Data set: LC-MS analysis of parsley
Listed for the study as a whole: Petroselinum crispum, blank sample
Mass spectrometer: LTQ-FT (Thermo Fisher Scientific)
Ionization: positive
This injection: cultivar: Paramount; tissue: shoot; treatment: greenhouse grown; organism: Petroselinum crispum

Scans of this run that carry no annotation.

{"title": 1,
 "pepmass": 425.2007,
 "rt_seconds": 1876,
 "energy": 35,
 "ms2": [[146.8958, 72], [192.1700, 96], [217.0028, 58], [235.9844, 61], [245.2016, 62], [252.2190, 272], [262.2468, 148], [263.1921, 195], [265.1696, 61], [270.0749, 111], [271.1165, 62], [273.2794, 59], [303.9947, 103], [308.9297, 78], [334.0824, 181], [372.2585, 220], [377.3861, 75], [381.2113, 192], [383.8543, 83], [389.2329, 401], [407.1982, 999], [408.1833, 189]]}

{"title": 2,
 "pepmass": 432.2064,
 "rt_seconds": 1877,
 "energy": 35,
 "ms2": [[169.9583, 16], [207.0967, 30], [235.1266, 65], [239.0727, 22], [253.0704, 999], [260.1599, 23], [270.0846, 14], [335.0872, 11], [357.2251, 12], [396.1477, 13], [397.2030, 16], [414.1873, 85], [415.1884, 14]]}

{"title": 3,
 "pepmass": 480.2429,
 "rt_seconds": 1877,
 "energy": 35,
 "ms2": [[170.0950, 54], [187.1838, 155], [201.2486, 42], [238.2737, 41], [308.0201, 44], [317.1856, 40], [318.3264, 49], [334.0638, 45], [338.2819, 51], [349.3278, 999], [359.4348, 37], [361.9042, 83], [391.2792, 334], [405.2693, 65], [408.2897, 103], [409.0344, 61], [419.4388, 43], [426.4391, 242], [427.2248, 130], [444.7022, 144], [462.2990, 362], [463.2116, 51]]}

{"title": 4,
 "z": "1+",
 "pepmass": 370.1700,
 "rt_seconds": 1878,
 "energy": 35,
 "ms2": [[148.8999, 112], [172.8596, 44], [190.0297, 160], [191.0801, 36], [208.0181, 222], [221.1008, 40], [252.0447, 28], [253.1095, 44], [254.1234, 38], [289.2766, 34], [298.8748, 166], [317.1078, 171], [320.7231, 99], [324.2050, 86], [325.1393, 34], [326.2568, 30], [328.1147, 41], [334.7856, 999], [342.1683, 34], [349.1457, 40], [352.1974, 825], [352.9067, 511]]}

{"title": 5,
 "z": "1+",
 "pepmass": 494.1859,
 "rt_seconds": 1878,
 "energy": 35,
 "ms2": [[145.0047, 102], [162.8065, 333], [163.8250, 67], [187.0356, 129], [204.9603, 150], [205.8940, 127], [247.9908, 123], [264.9719, 78], [266.0838, 252], [297.9875, 72], [300.8260, 204], [301.8865, 309], [303.8009, 64], [313.1572, 58], [316.1468, 67], [320.8585, 710], [321.9205, 999], [333.2679, 59], [338.8148, 527], [339.8963, 580], [477.3021, 113], [478.0680, 71]]}

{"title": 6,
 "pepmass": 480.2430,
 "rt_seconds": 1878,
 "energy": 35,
 "ms2": [[174.9967, 40], [187.0919, 180], [307.2883, 106], [317.9305, 262], [322.3060, 36], [333.2575, 57], [334.2946, 78], [349.1238, 999], [350.3687, 44], [351.3193, 145], [361.8993, 60], [367.0182, 43], [373.9181, 78], [391.3509, 36], [405.1369, 185], [408.4498, 137], [409.3450, 37], [420.3900, 46], [426.7785, 225], [433.3720, 65], [462.1595, 441], [471.8969, 57]]}

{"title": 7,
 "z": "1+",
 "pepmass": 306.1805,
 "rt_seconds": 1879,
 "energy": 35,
 "ms2": [[144.0605, 16], [204.1284, 116], [244.2216, 34], [248.2237, 11], [262.2302, 999], [288.1055, 28]]}

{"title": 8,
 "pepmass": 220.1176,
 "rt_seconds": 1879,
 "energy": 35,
 "ms2": [[71.9209, 21], [89.9402, 369], [115.9454, 40], [122.0634, 19], [156.1070, 11], [174.1044, 94], [184.1013, 285], [192.1216, 22], [202.0546, 999]]}

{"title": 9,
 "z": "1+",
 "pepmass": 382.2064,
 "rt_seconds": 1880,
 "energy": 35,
 "ms2": [[133.1192, 63], [136.9774, 328], [149.0939, 306], [160.8165, 31], [166.8211, 999], [175.0328, 30], [201.9248, 43], [202.9419, 48], [220.0643, 613], [236.8030, 80], [239.0425, 76], [274.9445, 44], [292.3076, 127], [293.0212, 991], [310.8651, 83], [328.2944, 93], [329.0161, 154], [336.2996, 34], [346.2996, 171], [347.0264, 128], [364.2530, 382], [365.0528, 155]]}

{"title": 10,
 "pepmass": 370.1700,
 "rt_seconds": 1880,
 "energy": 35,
 "ms2": [[149.1165, 56], [190.2253, 364], [191.0322, 61], [208.1976, 390], [225.0373, 84], [245.0367, 65], [249.1184, 68], [267.8674, 76], [273.2549, 56], [276.1015, 53], [280.9720, 169], [282.2148, 64], [299.2429, 162], [310.0934, 106], [317.1317, 175], [326.2903, 82], [328.0097, 102], [334.1264, 147], [335.0583, 896], [338.1665, 68], [352.1889, 999], [353.0555, 849]]}

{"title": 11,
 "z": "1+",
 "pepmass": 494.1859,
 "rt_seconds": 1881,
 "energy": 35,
 "ms2": [[145.0078, 79], [162.8914, 279], [163.9107, 118], [187.0115, 83], [205.0112, 112], [206.0489, 99], [229.1090, 81], [230.0764, 147], [247.2660, 122], [248.1716, 106], [265.0453, 95], [266.1255, 193], [280.1379, 86], [300.9658, 176], [301.8757, 236], [320.2000, 80], [320.8818, 734], [321.8333, 999], [338.8067, 649], [339.9302, 791], [477.2278, 192], [477.8954, 97]]}

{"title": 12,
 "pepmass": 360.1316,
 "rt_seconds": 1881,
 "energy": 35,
 "ms2": [[116.8424, 73], [148.1211, 47], [180.9605, 999], [198.0722, 452], [207.9229, 77], [213.1631, 151], [221.1409, 44], [221.7622, 73], [241.8137, 61], [260.1477, 98], [268.1021, 50], [279.0997, 133], [302.3206, 155], [318.0565, 51], [324.2441, 89], [325.0096, 89], [327.9935, 117], [332.2260, 40], [333.7794, 63], [342.1573, 887], [342.8980, 220], [351.3134, 254]]}

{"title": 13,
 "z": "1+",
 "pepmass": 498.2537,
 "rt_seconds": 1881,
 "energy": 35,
 "ms2": [[250.0979, 75], [301.1608, 40], [319.2821, 142], [320.1881, 177], [323.1968, 297], [335.3123, 426], [336.2408, 871], [337.3185, 97], [343.8036, 45], [360.3055, 63], [368.2832, 41], [374.2064, 31], [378.1064, 77], [405.4155, 31], [424.2302, 33], [450.2289, 81], [452.2425, 83], [462.0427, 66], [480.2167, 226], [481.3392, 999], [483.3108, 81], [488.8658, 70]]}

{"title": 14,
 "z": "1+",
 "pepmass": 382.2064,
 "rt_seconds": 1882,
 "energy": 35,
 "ms2": [[130.9793, 33], [137.0057, 385], [148.9986, 218], [166.8649, 999], [201.9250, 70], [217.1199, 47], [220.1252, 723], [236.7617, 70], [267.1173, 35], [274.8984, 144], [293.1898, 606], [310.3670, 113], [323.3602, 35], [326.1118, 57], [328.3057, 244], [329.1016, 186], [336.0972, 107], [347.2002, 84], [349.2806, 37], [350.2118, 48], [364.1267, 587], [364.8478, 275]]}

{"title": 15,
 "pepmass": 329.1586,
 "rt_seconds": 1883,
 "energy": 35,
 "ms2": [[121.0352, 139], [123.0923, 95], [138.8522, 216], [148.9142, 197], [153.0168, 280], [167.0265, 548], [191.0312, 154], [203.0618, 287], [215.0853, 93], [221.0021, 97], [233.1361, 150], [234.7845, 121], [250.9988, 255], [252.9505, 339], [263.0623, 189], [281.0802, 125], [283.1876, 725], [284.1501, 999], [293.0997, 468], [299.1571, 203], [301.1329, 126], [311.1218, 758]]}

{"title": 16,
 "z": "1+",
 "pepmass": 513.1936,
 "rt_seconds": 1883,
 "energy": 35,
 "ms2": [[248.2251, 430], [266.1101, 233], [285.9164, 44], [287.0849, 46], [300.1512, 59], [309.9178, 63], [333.1555, 99], [351.2160, 477], [380.0339, 102], [389.0917, 79], [393.3560, 51], [410.2382, 272], [419.1260, 82], [420.2618, 81], [427.9630, 394], [428.6652, 56], [447.2827, 76], [452.1844, 45], [459.2549, 61], [468.9602, 50], [477.0670, 226], [495.3481, 999]]}

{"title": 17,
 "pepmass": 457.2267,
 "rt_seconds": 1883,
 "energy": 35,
 "ms2": [[172.0832, 15], [213.8339, 18], [240.0858, 17], [276.3158, 15], [279.2133, 35], [287.0500, 49], [295.2263, 20], [299.2621, 21], [302.2729, 20], [325.1853, 115], [328.2258, 28], [336.1922, 17], [336.9213, 41], [339.1905, 30], [383.2146, 20], [410.7385, 47], [413.2825, 25], [421.2486, 109], [439.1828, 999], [440.0778, 126], [442.3114, 25], [447.7490, 49]]}

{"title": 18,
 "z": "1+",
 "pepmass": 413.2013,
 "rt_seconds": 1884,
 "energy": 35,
 "ms2": [[147.0664, 64], [151.0875, 49], [198.9135, 46], [204.0293, 67], [213.1082, 55], [235.1108, 203], [241.1957, 73], [251.1848, 494], [253.2841, 102], [257.0854, 61], [273.1331, 126], [288.1560, 88], [293.3463, 52], [300.9776, 81], [331.1324, 58], [351.1138, 88], [365.1614, 58], [369.0029, 210], [381.3640, 69], [383.2946, 58], [395.2766, 999], [403.6537, 193]]}

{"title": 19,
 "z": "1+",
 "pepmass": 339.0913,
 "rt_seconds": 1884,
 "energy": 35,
 "ms2": [[131.0313, 12], [183.0926, 16], [217.1407, 12], [250.9893, 48], [257.2870, 11], [262.2803, 14], [270.0574, 11], [277.2488, 30], [278.1993, 16], [283.1435, 15], [285.0691, 19], [293.1963, 21], [296.0690, 11], [303.1433, 146], [306.1411, 36], [307.1838, 30], [311.2749, 27], [321.1689, 999], [322.1329, 21], [323.2643, 12], [330.2967, 12], [332.7347, 28]]}

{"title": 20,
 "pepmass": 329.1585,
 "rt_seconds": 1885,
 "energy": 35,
 "ms2": [[121.0438, 146], [124.9965, 148], [139.1376, 169], [149.0172, 201], [151.0921, 93], [152.9954, 184], [166.9581, 568], [168.9116, 77], [191.0268, 95], [197.0362, 77], [203.1382, 167], [245.1037, 109], [250.9128, 206], [252.9124, 329], [263.1536, 182], [275.1297, 104], [281.1584, 144], [283.1597, 643], [284.1760, 770], [293.0297, 254], [301.0695, 77], [311.0381, 999]]}

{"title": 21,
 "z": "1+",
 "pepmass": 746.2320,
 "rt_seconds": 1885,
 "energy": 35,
 "ms2": [[261.0548, 999], [287.0222, 135], [304.7123, 30], [310.9258, 86], [322.3118, 48], [371.0456, 143], [389.0036, 61], [406.4882, 179], [407.3944, 37], [414.7256, 39], [450.7718, 39], [528.4547, 54], [529.1570, 26], [544.9641, 34], [546.8156, 31], [563.0789, 59], [564.3486, 29], [580.7997, 43], [656.7422, 52], [674.6943, 57], [710.0912, 134], [727.9338, 42]]}

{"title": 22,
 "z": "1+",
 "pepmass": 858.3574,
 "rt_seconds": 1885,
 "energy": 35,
 "ms2": [[347.8214, 147], [496.0700, 658], [497.6546, 464], [508.5040, 252], [670.1862, 999], [672.4341, 490], [696.7198, 358], [803.8467, 235], [815.3653, 199], [840.4362, 199]]}

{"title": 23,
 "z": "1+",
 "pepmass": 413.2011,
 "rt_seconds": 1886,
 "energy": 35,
 "ms2": [[124.1595, 62], [156.9034, 83], [173.0335, 76], [201.0962, 85], [203.1102, 140], [223.0093, 64], [229.1554, 80], [251.2990, 149], [262.7588, 59], [307.2514, 106], [310.1855, 59], [337.1028, 104], [342.9146, 57], [348.9856, 75], [356.2492, 80], [359.3976, 261], [367.1472, 106], [377.1061, 212], [395.2693, 999], [396.3241, 194], [403.6972, 59], [404.3076, 77]]}

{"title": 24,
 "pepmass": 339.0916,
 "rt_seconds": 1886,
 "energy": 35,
 "ms2": [[162.8988, 56], [174.2234, 14], [176.9361, 13], [196.0732, 42], [237.1006, 13], [248.1267, 19], [251.0863, 19], [260.0858, 14], [277.2348, 72], [278.1729, 40], [285.0016, 23], [288.0877, 14], [293.2318, 44], [295.1808, 25], [297.2398, 15], [303.1911, 132], [306.1711, 22], [307.2338, 37], [308.2365, 15], [311.1376, 18], [321.0685, 999], [330.0943, 12]]}

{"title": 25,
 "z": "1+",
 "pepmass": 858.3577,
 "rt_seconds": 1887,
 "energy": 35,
 "ms2": [[332.1131, 670], [360.3237, 505], [461.2749, 651], [688.0612, 999], [694.1474, 439], [712.0451, 880], [729.4451, 439], [804.2883, 373], [840.3127, 321]]}

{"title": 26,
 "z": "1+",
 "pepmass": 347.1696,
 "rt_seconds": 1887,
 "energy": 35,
 "ms2": [[139.1387, 46], [157.1319, 14], [167.0564, 23], [185.0203, 126], [285.3361, 12], [287.1697, 13], [301.1453, 23], [303.1833, 41], [311.1748, 29], [329.1315, 999], [337.7700, 20]]}

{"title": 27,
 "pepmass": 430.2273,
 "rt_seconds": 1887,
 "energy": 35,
 "ms2": [[146.9814, 74], [159.9667, 667], [223.0154, 159], [235.0157, 92], [236.9982, 71], [249.0877, 56], [250.1238, 46], [253.1386, 60], [267.9894, 204], [290.9974, 70], [320.7989, 400], [323.0975, 58], [338.3686, 140], [339.0092, 458], [341.9478, 188], [366.1908, 58], [371.1180, 92], [384.1989, 107], [394.2489, 106], [412.1016, 999], [413.0414, 149], [421.4500, 73]]}

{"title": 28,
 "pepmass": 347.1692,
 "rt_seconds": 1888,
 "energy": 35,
 "ms2": [[138.9441, 45], [157.0692, 12], [166.9784, 40], [185.1006, 115], [287.0016, 17], [301.1409, 23], [303.0215, 34], [311.2555, 23], [329.1167, 999], [337.8375, 27]]}

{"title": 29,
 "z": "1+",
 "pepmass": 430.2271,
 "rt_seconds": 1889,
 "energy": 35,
 "ms2": [[160.0145, 379], [162.9504, 46], [207.1863, 28], [222.9893, 98], [233.1819, 36], [235.0601, 171], [246.9657, 41], [268.1984, 234], [290.8225, 45], [293.1169, 32], [338.1638, 54], [338.8691, 397], [348.0852, 36], [352.7277, 44], [356.2493, 63], [366.2433, 66], [371.0332, 63], [384.0842, 157], [394.1996, 48], [412.1480, 999], [413.0988, 59], [420.8275, 32]]}

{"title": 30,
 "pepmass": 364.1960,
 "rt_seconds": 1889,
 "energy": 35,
 "ms2": [[149.0204, 29], [166.9806, 925], [169.0661, 41], [178.8720, 26], [184.0731, 92], [185.0198, 34], [186.1372, 33], [190.1920, 40], [202.0933, 61], [202.9766, 24], [217.0990, 31], [218.2354, 34], [235.1969, 26], [274.0881, 30], [292.2443, 38], [293.2169, 25], [304.0635, 30], [318.2499, 75], [320.1366, 64], [328.1883, 218], [346.2341, 999], [347.1999, 40]]}

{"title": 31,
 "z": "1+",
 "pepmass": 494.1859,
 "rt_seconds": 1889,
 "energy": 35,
 "ms2": [[162.8651, 146], [165.0427, 110], [167.0380, 118], [187.0052, 93], [205.0123, 120], [267.1194, 144], [281.1169, 102], [299.0214, 93], [300.7785, 120], [302.2424, 175], [302.9598, 149], [320.2025, 119], [320.8338, 348], [322.0233, 623], [322.8940, 676], [335.2350, 999], [338.9413, 247], [339.8969, 331], [340.9605, 646], [427.0776, 96], [478.0421, 275], [478.8112, 223]]}

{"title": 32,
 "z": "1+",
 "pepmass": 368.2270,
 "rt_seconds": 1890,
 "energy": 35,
 "ms2": [[185.0423, 602], [189.1626, 131], [201.1085, 104], [207.0035, 814], [228.1258, 94], [249.1594, 88], [254.9978, 72], [270.2137, 114], [295.2833, 59], [309.2339, 360], [313.3627, 110], [323.1622, 218], [325.0957, 67], [327.0671, 198], [328.0876, 73], [333.0646, 117], [333.7550, 87], [339.1801, 197], [351.1619, 999], [352.0930, 139], [354.1355, 76], [360.0140, 220]]}

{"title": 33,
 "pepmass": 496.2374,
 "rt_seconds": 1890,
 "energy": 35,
 "ms2": [[144.9210, 67], [162.9498, 103], [164.9188, 53], [205.1042, 79], [248.8782, 64], [263.1866, 71], [267.1129, 88], [281.1087, 62], [300.9179, 76], [301.7835, 52], [302.8877, 166], [320.2486, 97], [320.9873, 216], [322.0485, 367], [322.9558, 428], [335.1772, 999], [338.9643, 110], [340.1299, 320], [340.9915, 262], [364.1616, 54], [460.3100, 61], [478.2314, 181]]}

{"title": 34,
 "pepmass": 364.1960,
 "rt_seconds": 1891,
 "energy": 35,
 "ms2": [[121.1493, 32], [122.0508, 12], [130.9536, 30], [167.0001, 999], [202.1367, 62], [210.9435, 51], [218.1529, 28], [219.8919, 11], [242.8241, 14], [260.2863, 14], [265.1905, 13], [304.1602, 12], [305.2390, 22], [313.9281, 13], [319.2183, 24], [320.3915, 23], [328.2532, 284], [328.9504, 17], [337.2188, 17], [346.2135, 614], [347.0113, 58], [354.9600, 94]]}

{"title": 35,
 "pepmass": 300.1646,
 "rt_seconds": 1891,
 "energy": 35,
 "ms2": [[120.9825, 14], [147.9630, 11], [157.0327, 15], [185.0070, 55], [218.1915, 12], [236.0519, 21], [240.0627, 32], [241.1313, 32], [254.0366, 54], [255.0020, 17], [256.0736, 18], [266.2300, 11], [270.0314, 11], [272.2840, 15], [282.2531, 155], [283.1685, 732], [286.0455, 999], [291.0612, 12]]}

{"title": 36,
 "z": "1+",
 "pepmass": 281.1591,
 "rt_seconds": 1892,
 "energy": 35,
 "ms2": [[119.9600, 93], [135.9464, 162], [155.0390, 73], [162.0449, 746], [162.9244, 127], [175.1730, 84], [189.1485, 106], [199.1337, 167], [200.0386, 63], [204.7607, 69], [207.0772, 92], [215.0634, 81], [221.2012, 249], [233.1002, 150], [234.9982, 282], [239.2804, 109], [245.0580, 394], [253.0574, 90], [263.1332, 999], [264.2273, 137], [265.0768, 339], [265.9764, 170]]}

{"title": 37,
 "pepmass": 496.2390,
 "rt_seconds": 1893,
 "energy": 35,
 "ms2": [[162.8205, 69], [164.8984, 28], [247.0181, 25], [248.1679, 24], [249.0378, 67], [263.2241, 62], [265.1071, 40], [281.1323, 24], [300.8226, 31], [301.8250, 32], [303.0012, 66], [317.1363, 45], [320.3540, 44], [321.3819, 139], [328.3197, 28], [335.3118, 999], [338.8605, 61], [340.0602, 95], [340.9474, 208], [367.0359, 35], [478.1917, 195], [479.0760, 38]]}

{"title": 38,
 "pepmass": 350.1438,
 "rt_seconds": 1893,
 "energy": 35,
 "ms2": [[138.9744, 87], [153.0253, 68], [170.1015, 30], [171.0508, 999], [188.1571, 65], [221.1011, 106], [261.2646, 34], [266.1157, 31], [268.7074, 31], [283.7465, 31], [290.3345, 29], [292.1010, 35], [297.1054, 38], [303.9777, 83], [305.1149, 26], [306.2117, 70], [313.9183, 52], [318.0412, 31], [331.3163, 164], [332.1780, 540], [332.9849, 574], [341.3330, 78]]}

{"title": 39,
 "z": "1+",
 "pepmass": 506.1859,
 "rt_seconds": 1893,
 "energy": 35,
 "ms2": [[147.0375, 432], [147.9743, 410], [162.9349, 45], [164.9237, 912], [165.9864, 562], [295.0282, 68], [308.8877, 484], [309.9678, 622], [324.9480, 210], [326.2260, 416], [327.3336, 999], [328.3018, 155], [344.3755, 57], [345.1970, 239], [389.1559, 76], [426.4089, 47], [471.0515, 49], [472.3484, 45], [476.8859, 70], [489.1922, 556], [490.0484, 100], [498.5939, 55]]}

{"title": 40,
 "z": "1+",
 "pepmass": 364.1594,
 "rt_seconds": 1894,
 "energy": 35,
 "ms2": [[126.9809, 35], [156.0579, 38], [167.0299, 133], [168.1334, 158], [185.0584, 94], [189.1775, 72], [203.0456, 858], [244.0745, 45], [260.9629, 63], [269.2495, 64], [279.8161, 51], [292.2985, 55], [303.2009, 225], [305.0934, 149], [319.0402, 302], [321.3645, 70], [328.8388, 59], [336.9838, 176], [347.1226, 999], [348.3629, 53], [350.0025, 43], [354.3574, 73]]}

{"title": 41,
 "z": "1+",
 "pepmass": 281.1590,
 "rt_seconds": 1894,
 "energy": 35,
 "ms2": [[108.9692, 81], [136.0144, 149], [137.0665, 81], [151.1084, 65], [161.1825, 89], [162.0179, 604], [173.1721, 99], [183.1044, 87], [187.1284, 86], [197.2113, 70], [205.1782, 89], [217.1488, 81], [220.8812, 103], [232.9157, 102], [235.1225, 250], [237.1596, 91], [244.9786, 392], [253.2209, 162], [263.1593, 999], [264.2477, 100], [265.0303, 101], [272.1982, 65]]}

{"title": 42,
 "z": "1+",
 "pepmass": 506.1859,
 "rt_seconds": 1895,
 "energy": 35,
 "ms2": [[146.9914, 601], [148.0049, 537], [163.1101, 85], [164.9528, 999], [166.0540, 774], [183.0985, 87], [308.9336, 423], [310.0880, 814], [313.3643, 84], [314.2238, 53], [324.9297, 269], [326.3502, 675], [327.1442, 714], [327.7879, 730], [345.1165, 244], [359.9780, 57], [374.3473, 53], [389.0587, 132], [392.2699, 52], [446.1130, 51], [489.1926, 698], [497.3294, 56]]}

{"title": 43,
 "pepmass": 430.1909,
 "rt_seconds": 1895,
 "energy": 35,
 "ms2": [[145.1530, 19], [160.0319, 165], [162.9710, 76], [207.0216, 19], [223.2651, 39], [235.1289, 31], [237.1792, 18], [268.1275, 52], [291.0591, 26], [320.7463, 775], [338.3666, 252], [339.0218, 999], [342.0578, 32], [356.3711, 16], [358.1876, 14], [371.1228, 12], [384.1564, 55], [385.1869, 17], [394.1507, 31], [395.1359, 22], [412.2874, 444], [413.2449, 20]]}

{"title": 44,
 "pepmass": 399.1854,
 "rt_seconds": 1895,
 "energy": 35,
 "ms2": [[197.0762, 45], [201.0626, 54], [213.1530, 64], [236.9718, 143], [239.0138, 44], [263.0257, 55], [265.9500, 109], [269.0785, 44], [273.1154, 47], [281.0699, 68], [284.2323, 39], [311.1202, 63], [323.2306, 46], [327.8158, 69], [335.1861, 60], [353.1766, 443], [355.1782, 43], [356.3153, 39], [362.7989, 160], [380.4558, 173], [381.1823, 999], [382.1984, 40]]}

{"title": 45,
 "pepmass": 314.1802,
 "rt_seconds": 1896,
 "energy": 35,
 "ms2": [[135.0354, 999], [135.9621, 63], [137.0969, 18], [151.9727, 155], [173.1908, 26], [210.1179, 25], [238.2054, 20], [239.2168, 20], [255.1272, 40], [256.2762, 114], [266.1509, 30], [268.0353, 40], [269.1798, 225], [271.1947, 32], [278.2521, 50], [283.0722, 214], [286.0067, 88], [296.1448, 719], [296.9433, 259], [298.7209, 21], [300.0776, 130], [304.9305, 39]]}

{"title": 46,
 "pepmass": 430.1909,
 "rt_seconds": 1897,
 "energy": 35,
 "ms2": [[145.0292, 16], [159.9187, 103], [162.8668, 63], [223.0732, 27], [230.0689, 13], [234.9247, 58], [236.9357, 29], [239.0537, 13], [268.1457, 44], [291.0937, 20], [301.0641, 18], [302.9709, 43], [320.2582, 160], [320.9748, 630], [338.1004, 146], [338.9218, 999], [356.2508, 24], [384.1552, 18], [394.3645, 42], [395.1692, 19], [412.2988, 254], [412.9855, 30]]}

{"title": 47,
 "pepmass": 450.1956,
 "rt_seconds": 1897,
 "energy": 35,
 "ms2": [[145.0083, 253], [204.9241, 48], [217.0276, 183], [217.9897, 51], [235.0164, 216], [270.2623, 119], [288.1508, 77], [300.7393, 196], [302.9707, 140], [318.0740, 57], [320.6581, 680], [329.2212, 75], [330.1477, 111], [338.8050, 234], [354.0895, 105], [356.1246, 175], [384.1487, 90], [396.2008, 68], [414.1975, 173], [419.2769, 69], [432.3739, 999], [441.2378, 53]]}

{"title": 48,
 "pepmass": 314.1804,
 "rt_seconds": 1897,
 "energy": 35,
 "ms2": [[116.8528, 25], [135.0425, 999], [151.9866, 115], [194.0081, 53], [236.0986, 34], [243.1374, 37], [254.2020, 47], [255.1462, 35], [256.3146, 88], [268.0123, 44], [269.1072, 134], [271.2448, 89], [278.0828, 39], [282.1151, 25], [283.1343, 224], [285.9807, 43], [288.3505, 24], [296.1229, 508], [296.8798, 199], [299.3667, 59], [300.1678, 69], [305.1573, 79]]}

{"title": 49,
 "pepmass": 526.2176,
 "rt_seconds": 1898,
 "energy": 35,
 "ms2": [[177.0494, 55], [232.9118, 57], [263.1821, 37], [287.3129, 42], [349.7360, 104], [350.3586, 35], [361.1545, 50], [365.1930, 77], [379.1039, 31], [397.0895, 999], [410.8420, 28], [413.7219, 35], [416.3040, 40], [436.3201, 34], [438.2535, 46], [451.0615, 78], [466.8555, 46], [469.0513, 33], [490.1241, 47], [508.2889, 172], [509.0262, 40], [517.3411, 35]]}

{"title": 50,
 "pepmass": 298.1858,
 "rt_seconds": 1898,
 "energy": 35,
 "ms2": [[96.9752, 29], [136.0580, 419], [200.9785, 41], [225.9611, 92], [229.0356, 33], [239.1908, 59], [240.2261, 46], [244.1757, 38], [252.2449, 250], [253.2637, 164], [254.2361, 50], [255.1429, 34], [257.0054, 38], [262.1524, 40], [262.7581, 31], [266.0493, 46], [270.2278, 112], [271.1488, 65], [273.7433, 66], [280.1991, 999], [281.0903, 235], [288.8753, 28]]}

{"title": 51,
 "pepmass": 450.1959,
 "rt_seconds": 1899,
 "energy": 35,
 "ms2": [[144.9710, 206], [163.0316, 181], [217.2241, 236], [234.9455, 262], [252.8295, 283], [269.9794, 99], [274.0658, 64], [288.1153, 179], [300.3064, 141], [300.9871, 62], [312.3063, 81], [320.1098, 70], [320.8112, 487], [330.2797, 103], [338.9457, 203], [356.1187, 209], [391.1893, 73], [406.1486, 62], [414.1314, 116], [432.1874, 999], [433.0534, 72], [440.9019, 164]]}

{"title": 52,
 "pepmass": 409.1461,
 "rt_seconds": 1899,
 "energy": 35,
 "ms2": [[148.8969, 78], [165.9744, 999], [169.0663, 36], [181.8198, 14], [213.1260, 53], [216.0781, 12], [244.0018, 97], [298.0717, 12], [310.2706, 12], [373.1589, 62], [377.1675, 46], [391.1977, 231]]}

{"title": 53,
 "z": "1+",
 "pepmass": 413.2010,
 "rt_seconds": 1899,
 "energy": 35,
 "ms2": [[120.9587, 123], [147.9109, 64], [210.2238, 38], [234.1877, 53], [234.9901, 45], [252.1422, 116], [264.9647, 41], [283.2142, 61], [290.3296, 48], [293.3009, 91], [313.1175, 52], [347.6801, 88], [350.2332, 110], [355.0960, 64], [366.2668, 58], [368.3171, 100], [370.2480, 201], [378.0324, 47], [379.0089, 46], [396.2740, 999], [397.2564, 54], [405.1399, 272]]}

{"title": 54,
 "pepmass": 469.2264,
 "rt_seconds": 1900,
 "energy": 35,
 "ms2": [[174.1988, 110], [221.2386, 68], [222.0942, 101], [269.2257, 72], [288.3352, 70], [289.0672, 68], [290.1709, 79], [300.7499, 150], [304.0553, 117], [307.2701, 656], [317.1211, 81], [321.9781, 76], [332.2789, 112], [340.2069, 155], [372.9633, 190], [387.9432, 93], [405.3045, 98], [415.5119, 130], [433.0287, 126], [442.0277, 76], [451.4120, 999], [460.3601, 79]]}

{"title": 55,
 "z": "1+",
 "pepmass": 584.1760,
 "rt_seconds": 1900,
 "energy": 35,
 "ms2": [[325.1083, 220], [422.2117, 20], [439.1644, 361], [452.0709, 20], [454.2009, 135], [455.1887, 15], [497.1473, 345], [506.2708, 791], [540.2302, 999], [540.9669, 15], [566.0980, 52]]}

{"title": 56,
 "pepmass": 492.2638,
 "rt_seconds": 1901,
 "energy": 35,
 "ms2": [[274.1827, 13], [309.1401, 18], [313.1610, 999], [327.2540, 65], [331.0303, 11], [345.2167, 69], [345.9867, 19], [363.0088, 500], [417.1905, 52], [456.1123, 14], [474.2693, 170], [475.0158, 138]]}

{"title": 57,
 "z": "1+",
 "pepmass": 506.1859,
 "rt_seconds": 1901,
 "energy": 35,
 "ms2": [[146.9729, 752], [164.9771, 801], [212.7892, 42], [263.0369, 41], [299.2780, 71], [308.2113, 103], [308.9157, 999], [313.1606, 299], [324.9119, 338], [326.1854, 263], [326.8345, 470], [329.3239, 38], [344.0628, 118], [359.1194, 70], [377.0668, 193], [403.3905, 59], [434.9312, 41], [459.9310, 58], [470.2815, 91], [471.0173, 66], [488.4294, 612], [497.0114, 85]]}

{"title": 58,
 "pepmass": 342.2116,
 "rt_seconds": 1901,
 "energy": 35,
 "ms2": [[117.0877, 24], [135.0558, 999], [144.8497, 12], [162.8178, 37], [180.0119, 64], [228.2097, 30], [238.8976, 11], [266.0811, 12], [273.1888, 14], [283.0020, 17], [294.2827, 21], [298.3406, 101], [299.0156, 12], [300.3465, 12], [306.1711, 40], [306.9479, 25], [313.2996, 19], [319.2097, 15], [324.0869, 225], [325.1622, 90], [327.1262, 14], [332.7914, 47]]}

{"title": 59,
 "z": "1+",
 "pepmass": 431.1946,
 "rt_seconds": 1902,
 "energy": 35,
 "ms2": [[144.9631, 39], [159.9867, 58], [161.0349, 58], [163.9089, 59], [302.0621, 346], [304.1316, 75], [316.2901, 35], [320.7828, 266], [321.9659, 462], [324.8726, 56], [338.7858, 596], [339.8977, 999], [342.3198, 41], [356.2346, 118], [368.9248, 47], [385.0629, 786], [387.1891, 37], [395.3973, 131], [400.8720, 42], [407.0335, 38], [413.2357, 302], [423.3979, 51]]}

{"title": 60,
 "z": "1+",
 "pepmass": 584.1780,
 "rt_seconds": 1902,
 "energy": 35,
 "ms2": [[325.1865, 173], [380.1510, 11], [407.9478, 13], [422.3115, 13], [437.2206, 16], [439.1771, 376], [452.2609, 13], [454.1324, 114], [455.1555, 18], [465.9813, 14], [497.1299, 342], [506.3433, 811], [509.8058, 16], [540.1963, 999], [566.0493, 44], [575.7271, 16]]}

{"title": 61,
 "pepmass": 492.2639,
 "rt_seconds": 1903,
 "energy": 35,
 "ms2": [[203.1128, 12], [270.0856, 11], [309.1507, 11], [313.2372, 999], [327.2350, 67], [331.0817, 11], [345.1003, 120], [346.0117, 10], [363.1057, 427], [417.0829, 29], [474.1808, 184], [475.0537, 185]]}

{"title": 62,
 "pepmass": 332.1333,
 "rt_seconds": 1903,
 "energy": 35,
 "ms2": [[144.9539, 85], [152.1473, 56], [153.0844, 103], [162.0206, 34], [162.9793, 56], [170.1453, 334], [180.1054, 799], [193.0552, 46], [200.9018, 30], [215.1414, 32], [218.9887, 999], [231.0474, 27], [243.0463, 75], [261.0071, 500], [278.9929, 711], [286.0125, 94], [297.1580, 38], [300.1553, 23], [313.1829, 194], [314.1996, 229], [315.0031, 122], [322.2433, 22]]}

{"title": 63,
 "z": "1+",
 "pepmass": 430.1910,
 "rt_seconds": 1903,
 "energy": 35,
 "ms2": [[160.0333, 74], [160.9428, 71], [162.8368, 78], [163.8251, 52], [219.0618, 36], [269.2179, 48], [298.3498, 50], [302.1191, 299], [303.3459, 38], [304.0897, 47], [320.2785, 48], [320.9040, 523], [321.8844, 768], [326.2780, 47], [338.9920, 593], [339.8740, 999], [367.1627, 40], [385.0147, 782], [391.6822, 67], [395.1349, 73], [400.0424, 57], [412.8572, 142]]}
